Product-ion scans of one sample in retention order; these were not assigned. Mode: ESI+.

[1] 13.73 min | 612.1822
73.046 (4%)
91.057 (38%)
93.053 (4%)
114.073 (10%)
149.044 (10%)
167.055 (28%)
168.055 (4%)
169.052 (6%)
221.083 (9%)
239.094 (51%)
240.095 (17%)
241.091 (24%)
268.978 (7%)
270.973 (6%)
285.009 (22%)
286.009 (7%)
287.009 (15%)
288.986 (5%)
299.061 (37%)
300.061 (16%)
301.058 (29%)
303.019 (11%)
304.020 (5%)
305.017 (8%)
344.971 (4%)
346.973 (7%)
355.068 (58%)
356.069 (34%)
357.067 (100%)
373.078 (10%)
374.080 (6%)
375.077 (18%)
417.034 (8%)
418.996 (5%)
419.992 (4%)
420.991 (16%)

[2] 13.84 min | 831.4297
270.984 (22%)
273.179 (9%)
288.996 (5%)
321.178 (14%)
329.025 (11%)
453.218 (5%)
555.218 (100%)
556.217 (6%)
579.352 (2%)
603.217 (71%)
604.220 (4%)
831.424 (78%)

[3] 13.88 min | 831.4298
87.096 (2%)
149.991 (2%)
159.906 (2%)
183.926 (2%)
240.030 (2%)
270.985 (20%)
273.178 (7%)
288.995 (4%)
321.180 (12%)
329.027 (11%)
453.216 (4%)
507.349 (2%)
555.218 (100%)
603.218 (68%)
658.496 (2%)
732.608 (2%)
831.425 (79%)

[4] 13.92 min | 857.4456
270.985 (15%)
273.180 (5%)
329.026 (7%)
347.194 (12%)
555.218 (100%)
581.228 (3%)
629.233 (20%)
857.439 (41%)

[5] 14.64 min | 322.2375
50.971 (23%)
64.049 (20%)
76.934 (18%)
94.108 (18%)
157.914 (21%)
196.222 (26%)
209.164 (100%)
226.194 (38%)
238.763 (22%)

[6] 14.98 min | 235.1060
52.074 (1%)
64.984 (1%)
79.987 (1%)
81.877 (1%)
101.136 (1%)
104.975 (1%)
111.053 (16%)
119.085 (1%)
127.985 (1%)
131.975 (1%)
151.038 (50%)
161.095 (3%)
161.132 (1%)
171.117 (2%)
175.074 (3%)
175.113 (5%)
175.147 (2%)
179.069 (2%)
179.106 (3%)
188.960 (1%)
189.090 (4%)
189.127 (4%)
193.084 (3%)
193.122 (3%)
203.070 (1%)
205.104 (2%)
206.969 (2%)
207.052 (5%)
207.101 (2%)
207.137 (1%)
217.085 (3%)
217.121 (6%)
217.159 (2%)
235.105 (100%)

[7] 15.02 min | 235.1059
111.053 (15%)
145.100 (1%)
147.080 (2%)
151.038 (50%)
151.074 (2%)
161.095 (2%)
161.132 (1%)
175.075 (4%)
175.111 (4%)
175.147 (1%)
179.106 (4%)
189.090 (2%)
189.126 (4%)
193.085 (2%)
193.121 (2%)
203.069 (1%)
207.100 (3%)
207.137 (2%)
217.084 (3%)
217.121 (5%)
217.158 (2%)
235.104 (100%)

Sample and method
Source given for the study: environmental samples
Acquired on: LTQ Orbitrap Elite
Material: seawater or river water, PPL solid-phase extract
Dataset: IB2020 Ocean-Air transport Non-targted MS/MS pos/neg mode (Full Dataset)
